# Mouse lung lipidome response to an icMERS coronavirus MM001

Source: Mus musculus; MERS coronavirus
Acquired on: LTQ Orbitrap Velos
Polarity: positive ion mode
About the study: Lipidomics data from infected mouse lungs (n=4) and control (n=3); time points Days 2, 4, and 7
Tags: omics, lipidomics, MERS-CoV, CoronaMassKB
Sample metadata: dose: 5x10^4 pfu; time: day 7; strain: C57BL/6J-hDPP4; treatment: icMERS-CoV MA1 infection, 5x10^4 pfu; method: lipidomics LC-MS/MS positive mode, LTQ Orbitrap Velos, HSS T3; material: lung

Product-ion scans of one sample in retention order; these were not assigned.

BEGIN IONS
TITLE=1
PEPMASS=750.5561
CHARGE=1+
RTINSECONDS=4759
269.3289 55
361.3922 77
364.3535 111
387.2482 134
389.4725 51
390.2777 180
468.4805 45
493.4125 72
498.4810 45
504.4657 58
568.3442 50
576.3255 54
589.7196 43
608.6569 44
618.5297 46
652.5564 55
653.7134 42
663.3463 155
664.1647 49
665.5251 61
666.7855 42
678.7249 99
690.4547 315
691.7949 151
692.6042 93
704.6903 74
706.5353 56
707.7559 81
714.6678 75
715.6927 61
716.5244 57
728.0610 49
732.0201 212
732.7314 999
733.6952 627
734.3937 49
END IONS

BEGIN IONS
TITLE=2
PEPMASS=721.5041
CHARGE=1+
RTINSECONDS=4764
397.3669 47
399.3640 59
401.3258 45
465.3695 62
469.3485 67
483.4400 46
509.0356 46
510.3248 49
533.4200 62
547.5569 67
549.6449 65
595.4623 170
596.3174 48
623.6572 46
633.6215 119
634.6469 73
637.1700 50
655.7853 60
659.6072 53
660.9742 102
661.6782 335
662.7262 114
663.6365 171
665.6382 44
675.7985 80
677.7510 52
679.6404 59
684.7168 44
685.6127 134
686.6470 78
691.8422 47
693.7783 76
702.7490 263
703.7198 999
704.6788 535
705.6685 70
END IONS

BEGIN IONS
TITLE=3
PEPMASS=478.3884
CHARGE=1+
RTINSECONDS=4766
168.1358 66
179.2165 45
263.2747 56
293.2568 56
297.6736 70
323.3120 57
343.1762 69
363.3764 105
369.3194 47
373.3572 63
382.3689 50
387.2161 52
389.3257 63
390.1542 57
391.3715 235
393.3913 132
402.1182 56
404.6853 68
405.3844 45
415.3512 50
418.4254 321
419.3107 209
420.3080 227
421.3324 115
434.4207 81
435.2640 118
436.3331 94
437.3387 87
438.4261 82
442.4358 63
443.3080 103
444.4331 46
446.4519 68
460.3956 999
461.3730 887
462.4051 100
END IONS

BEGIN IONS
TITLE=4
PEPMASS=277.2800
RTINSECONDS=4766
132.1384 458
146.1540 999
221.1171 50
END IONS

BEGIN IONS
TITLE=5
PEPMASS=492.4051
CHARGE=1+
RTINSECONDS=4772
95.0859 467
97.0651 339
109.1022 475
124.1209 303
135.9934 311
154.8817 300
156.1773 372
159.9159 390
163.9984 303
167.9931 551
175.1113 934
200.0476 389
250.1765 452
270.2420 999
339.1511 341
372.1141 381
387.2359 418
400.4253 454
END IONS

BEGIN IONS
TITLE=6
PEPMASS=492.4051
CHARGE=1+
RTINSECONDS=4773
123.1438 48
270.3230 74
292.3426 42
311.2421 48
321.3996 55
331.3381 45
377.8725 65
391.3566 78
403.4527 60
404.3803 117
405.2968 98
408.2015 49
415.3031 42
417.2981 59
418.3711 71
419.3634 83
429.3591 44
430.4992 72
431.7118 79
432.3677 346
433.2730 174
434.3177 348
435.4370 79
438.5081 40
446.4625 175
447.4168 527
448.3214 119
449.4131 78
450.3482 100
451.1882 72
456.4095 100
457.3943 122
464.1899 41
474.4100 999
475.4339 923
476.5233 54
END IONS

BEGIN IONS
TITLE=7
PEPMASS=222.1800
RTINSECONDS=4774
110.0330 97
111.0850 133
112.0798 69
112.8871 37
123.1614 103
124.1633 68
125.1249 25
131.8758 61
136.0771 45
138.1113 90
152.1403 230
158.0623 113
162.1341 802
163.1149 897
164.1202 230
165.1721 165
166.1844 274
177.1151 98
178.2210 370
180.1982 932
180.9725 458
181.9631 205
184.0311 45
187.1827 162
188.2335 62
194.2047 365
205.1222 999
206.0137 83
207.1219 410
207.8814 121
END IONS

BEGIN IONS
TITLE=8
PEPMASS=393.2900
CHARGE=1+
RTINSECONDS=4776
113.1251 139
114.1484 116
115.1267 34
148.9732 348
150.0177 391
150.9963 223
167.1703 44
168.0283 48
169.1182 58
179.1696 57
208.1602 36
227.1035 30
239.1914 118
261.1273 77
262.2404 88
263.1940 90
279.1230 179
280.1359 354
281.1472 577
309.2200 32
319.3133 33
331.2632 48
332.3225 42
333.2495 250
334.2554 53
335.1580 156
336.3650 48
347.2498 51
349.2257 61
350.2373 65
351.2519 75
357.3647 79
358.2404 81
365.3631 55
375.3208 999
376.2672 236
END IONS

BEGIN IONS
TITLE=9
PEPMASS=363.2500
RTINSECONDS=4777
99.1137 488
149.0541 201
195.2448 68
207.2592 39
233.2414 47
235.1170 23
246.2082 60
247.1574 999
248.2841 29
251.2426 27
257.1904 39
265.2950 198
266.2659 41
275.2740 50
279.2727 42
285.2123 22
287.2853 23
289.1985 54
299.3143 34
303.2401 223
304.0269 67
305.1993 192
307.3272 238
319.3666 71
320.2735 46
321.2683 50
323.0689 22
327.3330 98
335.2375 23
345.3112 642
346.1973 266
347.4197 26
354.3794 22
END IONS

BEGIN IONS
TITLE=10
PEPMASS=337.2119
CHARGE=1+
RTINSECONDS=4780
123.1352 59
125.0856 41
167.2181 26
168.2179 25
169.1197 27
175.2205 24
180.2017 22
189.0665 27
193.2070 57
194.1652 29
205.2322 29
207.1447 36
210.1606 31
237.2889 117
239.2379 26
245.3053 28
263.2223 61
265.2864 21
277.2408 478
278.1897 42
279.2225 133
281.3373 61
292.2425 21
293.3471 53
295.1920 199
295.9145 43
299.8207 32
309.3358 77
319.3015 999
320.3727 271
END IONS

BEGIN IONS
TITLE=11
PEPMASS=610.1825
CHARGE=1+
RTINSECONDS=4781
95.0855 69
96.0888 25
97.1011 34
109.1011 45
111.1170 24
123.1167 29
149.0449 156
167.0554 34
195.0651 30
221.0840 248
225.0424 28
239.0945 144
266.9983 37
281.0510 140
283.2631 88
285.0096 269
299.0616 183
344.9763 47
355.0697 999
373.0790 23
397.2109 23
400.9843 105
415.0363 92
418.9948 62
489.0530 23
END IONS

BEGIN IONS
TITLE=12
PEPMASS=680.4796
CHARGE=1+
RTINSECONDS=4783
239.1708 23
293.2662 23
311.3394 26
329.3546 22
341.4234 22
381.3730 56
396.3932 20
407.3250 29
562.2719 40
568.5475 25
575.6039 21
592.4854 24
593.7476 44
595.6962 60
606.5862 39
607.7040 29
617.7043 27
620.5991 158
621.6882 87
622.6666 63
623.4797 42
624.5436 226
634.6751 53
635.6595 24
639.1974 34
644.2549 30
645.3085 41
646.0325 37
646.7775 25
661.8824 79
662.6879 999
663.6907 831
672.1093 26
END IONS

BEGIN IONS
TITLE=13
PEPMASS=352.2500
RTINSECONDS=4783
121.0890 963
123.0807 694
123.1173 535
164.1067 793
222.1494 789
232.1324 999
270.2422 715
292.1892 718
334.2015 677
334.2345 777
334.2751 687
335.2933 710
END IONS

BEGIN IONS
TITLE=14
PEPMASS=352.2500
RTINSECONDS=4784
169.0836 47
180.2254 46
209.2031 34
219.2648 29
221.2798 39
222.2595 97
223.2833 30
254.3029 34
256.2869 33
263.1758 50
264.3293 36
265.3114 175
267.2652 57
268.2562 41
271.1190 48
274.3026 36
282.3390 57
288.3185 34
289.2518 37
290.3592 36
291.3137 68
292.3297 354
293.2094 283
294.2494 121
295.2725 73
296.3099 47
306.3687 93
308.3714 109
309.2576 82
310.2775 64
311.2723 96
317.3380 169
325.3643 28
334.3403 999
335.3191 695
336.2825 65
END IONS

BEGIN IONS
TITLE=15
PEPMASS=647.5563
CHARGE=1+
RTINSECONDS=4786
391.3712 65
441.3924 109
499.4143 62
535.5854 85
559.5610 74
581.8942 72
587.6157 201
588.5991 92
589.5474 170
591.5413 232
603.5020 66
611.6459 133
629.7125 999
630.5920 425
END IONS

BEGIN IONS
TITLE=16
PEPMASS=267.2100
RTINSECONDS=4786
98.9841 9
121.1012 7
123.0804 16
169.0859 32
193.1697 342
209.0014 9
223.9950 9
224.9787 109
249.1985 13
267.2069 999
END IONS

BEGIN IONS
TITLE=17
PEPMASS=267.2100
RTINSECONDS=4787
98.9149 21
111.1480 22
125.1185 21
137.1675 25
150.9666 25
152.1534 24
153.1737 42
155.1017 30
169.1516 132
179.1208 58
183.2255 35
185.2006 39
191.2107 23
193.2151 999
194.1631 66
207.2177 133
208.2426 42
209.1913 84
210.1020 39
211.1459 92
221.1747 64
239.3031 37
249.2602 669
250.2113 117
END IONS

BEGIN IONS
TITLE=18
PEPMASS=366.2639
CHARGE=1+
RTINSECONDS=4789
121.0553 84
125.9892 88
153.1728 47
160.1772 47
164.9833 49
166.1432 54
180.1779 58
212.1988 95
221.2758 146
224.2720 55
225.1750 53
239.2605 45
243.9951 88
252.7542 192
257.1624 56
261.2715 93
267.3054 165
272.1636 110
276.2885 49
278.2826 56
279.2862 48
283.2041 87
285.3258 50
306.3033 353
307.1090 171
308.1983 150
309.2181 644
321.2209 51
322.2725 78
323.3057 79
330.3530 130
331.3384 134
336.8316 68
340.1547 104
348.2877 983
349.2714 999
END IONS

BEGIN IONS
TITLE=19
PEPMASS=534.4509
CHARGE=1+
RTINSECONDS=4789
253.2627 43
255.2106 47
265.0756 62
276.9396 64
309.2879 65
311.2225 50
329.3560 90
371.0428 44
386.4017 70
389.3458 45
391.3849 60
393.2183 44
403.3188 62
419.4363 46
438.5119 44
447.4417 173
457.4840 64
461.2568 101
462.4034 46
473.6627 60
474.4433 241
475.3421 222
476.3057 341
477.3450 118
478.5178 68
479.7323 51
489.2964 39
490.4645 51
492.4617 79
498.5092 111
499.4273 165
504.7859 59
515.1829 50
516.6032 999
517.4681 658
518.4331 74
END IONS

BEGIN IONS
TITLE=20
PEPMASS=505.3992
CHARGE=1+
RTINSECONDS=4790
179.1518 48
181.1812 38
253.1064 51
283.2364 46
317.3296 54
325.3797 44
331.4061 58
351.4046 80
353.3302 39
359.3267 57
365.3827 42
386.3196 43
387.4779 51
403.4878 39
415.9841 47
417.3647 88
419.4337 38
421.0595 41
431.4580 80
439.4988 77
443.4389 105
445.4205 265
446.4075 91
447.3832 213
448.6889 76
459.5279 147
461.4011 133
462.3721 76
464.4629 43
469.5564 156
470.3790 82
471.3827 51
487.4825 999
488.3747 272
489.3120 54
497.1193 124
END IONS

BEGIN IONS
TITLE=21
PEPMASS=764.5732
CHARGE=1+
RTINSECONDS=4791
463.6610 62
477.3858 56
484.4447 42
492.9018 51
493.6537 72
505.8957 50
508.5414 91
521.5610 65
526.3073 77
549.4319 52
576.5972 53
618.5166 58
623.5950 344
647.6277 45
651.5576 68
652.7529 52
676.5829 56
677.6964 81
679.3568 138
680.1282 83
690.6593 49
703.8245 50
704.7198 342
705.5897 42
706.7196 178
711.7533 64
721.5502 70
728.5533 238
729.7229 93
731.1224 57
732.6888 44
734.8402 111
746.6658 999
747.7603 830
748.7788 44
755.6133 57
END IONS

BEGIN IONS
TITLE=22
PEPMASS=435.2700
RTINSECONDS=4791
98.9843 999
123.0805 31
123.1169 38
138.0004 399
138.9841 66
151.1466 27
153.0880 23
156.0106 61
162.0005 199
179.0268 938
180.0106 41
181.0207 20
191.1792 28
197.0374 180
208.9530 91
210.9498 259
212.9471 69
255.1210 22
322.9166 24
377.2142 269
394.8412 27
417.3110 21
425.0834 22
END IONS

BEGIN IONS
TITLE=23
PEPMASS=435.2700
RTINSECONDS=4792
138.1543 41
149.0923 34
151.0792 42
162.0317 39
179.0125 391
203.1743 37
211.1023 68
213.0716 45
277.2304 60
279.1374 41
291.2505 95
295.3186 38
305.1006 62
319.2389 43
321.0024 170
322.3516 41
323.0521 544
324.1328 52
324.9843 176
333.1576 42
345.3340 45
351.4326 48
361.3380 81
373.4325 55
375.2764 265
377.2691 481
379.3158 153
389.3087 61
391.3462 63
392.2515 43
393.2569 67
399.4191 187
400.3791 87
407.4432 43
417.3234 999
418.3379 205
END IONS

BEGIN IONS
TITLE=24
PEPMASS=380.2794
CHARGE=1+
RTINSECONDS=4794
124.1141 23
137.0546 43
153.1080 31
164.1691 35
178.2270 25
193.2134 29
198.2454 35
222.2555 38
235.0906 24
267.2667 34
268.0544 70
275.2223 26
278.1129 26
282.3476 53
284.3348 29
292.2705 50
293.2592 84
302.3451 25
305.3165 36
317.2562 39
320.3470 393
321.1695 255
322.2282 176
323.2261 177
324.1871 27
335.1381 28
336.3767 77
337.2849 92
338.2162 65
339.3626 71
345.3600 87
349.3971 28
352.2393 43
362.3097 999
363.2767 863
364.3617 59
END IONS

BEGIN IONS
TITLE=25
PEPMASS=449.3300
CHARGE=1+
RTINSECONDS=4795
83.1200 37
86.0896 138
123.0710 41
141.0945 623
143.1858 126
150.0476 36
227.2408 53
235.2991 42
239.2139 77
259.2631 48
289.0539 252
290.2042 995
291.2232 999
295.3563 69
308.3332 167
309.3255 221
331.3693 46
334.3485 46
345.3055 51
352.1594 44
361.4413 196
364.2495 40
369.3105 65
371.2734 42
375.3984 66
381.3682 37
386.2953 52
389.4294 199
390.2435 195
391.3327 286
405.3753 58
430.3904 47
431.5171 778
432.4373 389
433.1998 108
440.9792 59
END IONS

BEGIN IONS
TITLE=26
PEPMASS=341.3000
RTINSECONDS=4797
123.1587 126
125.1347 44
137.0571 101
141.1783 42
155.0442 34
181.2108 65
183.2233 74
191.0350 47
201.1988 58
203.1382 52
209.2063 296
211.2133 50
221.2432 62
240.0887 69
253.2393 169
254.2861 39
265.2990 37
269.1352 55
279.3203 96
281.2866 999
282.3318 118
283.2022 263
284.1523 44
285.3507 466
295.1782 107
296.2019 53
297.3296 38
299.2881 330
305.2005 140
323.2877 865
324.2642 254
325.1862 65
END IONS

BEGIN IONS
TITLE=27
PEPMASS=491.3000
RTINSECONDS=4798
137.1018 31
211.1307 30
267.2759 36
285.2249 32
295.2684 26
307.2971 46
315.2097 38
323.4003 30
329.1738 70
333.3836 59
355.3541 26
361.3977 36
366.3994 34
379.2128 28
385.3096 37
389.1083 36
397.3670 30
403.3567 188
406.2634 56
417.2683 86
429.4803 27
431.1537 333
432.3094 75
433.3813 201
435.4135 68
447.2441 87
448.2101 35
449.3916 96
450.3625 66
455.5587 74
459.5187 26
472.8159 84
473.4500 999
474.3410 269
475.4105 39
483.1776 77
END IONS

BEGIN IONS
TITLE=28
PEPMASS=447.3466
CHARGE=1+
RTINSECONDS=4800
99.0885 160
141.1107 680
149.0732 48
288.0829 58
289.1564 999
307.1377 293
429.3900 22
END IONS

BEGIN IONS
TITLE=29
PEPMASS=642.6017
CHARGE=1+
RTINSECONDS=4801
95.0860 22
97.1014 12
109.1010 17
123.0421 11
123.0807 11
123.1175 15
242.1692 9
255.2326 19
326.8025 10
495.9904 9
551.8724 8
642.5970 999
END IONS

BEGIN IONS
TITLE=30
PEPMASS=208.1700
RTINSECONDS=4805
166.0865 7
166.1228 9
166.1586 5
190.1588 11
208.1694 999
END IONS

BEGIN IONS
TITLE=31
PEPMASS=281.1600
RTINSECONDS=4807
123.1192 26
149.0591 60
150.0186 87
151.1345 112
193.1683 37
205.0881 280
206.1414 484
207.1304 999
208.1980 30
221.1932 83
223.1974 30
235.2921 51
239.2658 50
245.2680 76
246.2848 20
263.2293 519
264.2909 100
END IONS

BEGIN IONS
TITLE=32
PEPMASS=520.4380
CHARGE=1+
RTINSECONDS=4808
184.1264 31
221.1330 25
223.2122 22
255.1863 24
350.3010 24
377.3182 32
382.3408 20
388.2734 23
397.3462 22
409.2856 28
414.4904 26
432.3523 30
433.4211 72
435.3018 78
440.3834 27
444.3475 22
446.3364 41
447.3183 25
457.3363 22
458.4564 55
460.3931 204
461.2771 122
462.3862 112
463.2676 63
474.3885 29
475.4908 30
476.5669 40
477.3746 24
479.2655 24
484.4767 90
485.3448 45
488.5114 28
492.5908 35
502.4533 715
503.3667 999
504.2732 31
END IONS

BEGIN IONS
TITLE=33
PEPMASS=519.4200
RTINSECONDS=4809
181.1258 49
195.1949 35
237.2509 69
253.2255 36
255.1762 72
267.2547 60
269.0255 34
297.2548 35
313.3407 78
327.2857 78
329.2743 37
373.3663 36
387.3270 101
401.2948 35
413.4182 39
425.2323 41
431.4171 47
435.4911 41
443.3277 38
445.2649 141
447.3028 36
457.5358 62
459.2715 377
460.3917 77
461.4988 245
473.4051 66
475.4948 72
476.3703 48
477.4563 38
478.5347 36
483.4567 130
484.5752 60
491.5705 55
500.4508 37
501.5469 999
502.4502 202
END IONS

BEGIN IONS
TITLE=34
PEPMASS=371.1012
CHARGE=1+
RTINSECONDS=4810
103.9944 41
106.0859 127
109.8522 27
123.0416 98
123.0825 36
149.0446 66
156.9576 39
181.0844 64
183.0619 61
195.0969 55
197.0783 46
209.0784 177
211.0935 53
223.0935 74
239.0899 54
239.1306 43
240.0599 45
258.8743 30
265.1362 31
266.9990 153
268.2629 67
269.2763 36
272.7745 43
281.0544 41
283.1156 82
285.0093 999
299.0634 55
325.3228 51
355.0695 559
END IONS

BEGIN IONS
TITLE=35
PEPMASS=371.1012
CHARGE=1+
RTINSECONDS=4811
129.0540 34
147.0471 26
241.1339 38
259.2237 125
268.2795 25
311.1937 57
353.2561 104
355.1439 999
END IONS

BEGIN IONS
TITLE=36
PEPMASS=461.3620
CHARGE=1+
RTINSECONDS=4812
111.1167 26
123.0420 36
149.0232 999
181.0842 48
186.2310 20
195.0994 39
197.0776 35
255.1193 101
269.1352 49
313.1582 30
349.1634 25
387.1682 23
387.2033 35
403.2252 25
END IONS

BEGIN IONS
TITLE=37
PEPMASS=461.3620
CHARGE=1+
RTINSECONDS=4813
99.1089 310
113.1455 55
141.1146 621
141.8190 47
149.1183 51
155.1709 443
167.0557 24
255.2561 42
269.3269 29
289.1712 999
303.1884 778
307.2760 329
313.3546 23
321.2893 262
329.3893 39
376.0668 20
387.3683 69
401.3141 120
402.3933 29
403.3000 118
404.3223 30
405.3077 54
416.8647 20
425.3571 35
443.4785 278
444.5052 86
END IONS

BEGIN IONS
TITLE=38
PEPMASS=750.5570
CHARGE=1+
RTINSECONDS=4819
95.0856 999
123.1172 833
128.8684 619
137.1333 653
153.9105 647
180.1674 602
193.1488 603
214.1756 624
312.2724 581
499.1622 720
668.3927 726
705.1357 631
END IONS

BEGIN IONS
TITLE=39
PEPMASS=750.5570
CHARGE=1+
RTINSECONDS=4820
361.2707 88
364.3271 108
386.3666 84
387.2191 91
390.3588 142
479.4408 62
483.4771 55
488.3826 57
493.5811 57
551.5449 67
577.4950 58
594.8529 42
610.9111 41
620.6093 47
636.7035 47
652.7860 62
663.1152 95
663.7733 135
664.8263 63
674.5317 66
676.5695 93
687.8281 41
690.6747 325
691.7542 105
692.6783 237
699.6195 46
706.8130 103
707.6444 69
715.0536 77
715.8318 130
721.9458 45
723.0155 57
732.0610 238
732.8298 999
733.7491 745
734.8745 48
END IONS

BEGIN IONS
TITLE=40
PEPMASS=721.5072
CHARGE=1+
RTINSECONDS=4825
397.3900 50
399.4116 54
461.3286 61
493.4786 52
499.3579 53
533.3338 73
547.5983 76
559.5367 58
574.6848 52
581.1460 55
591.2064 59
595.5587 188
606.9334 63
617.5160 62
633.3835 89
635.9211 77
636.7021 50
644.1174 49
653.5714 58
658.6796 52
661.4629 586
662.4048 91
663.6115 208
664.6627 72
675.7303 101
677.8540 59
678.8916 70
685.1780 78
685.9407 67
686.7987 72
689.5541 64
693.4753 52
702.7004 338
703.6975 999
704.7236 636
705.6536 71
END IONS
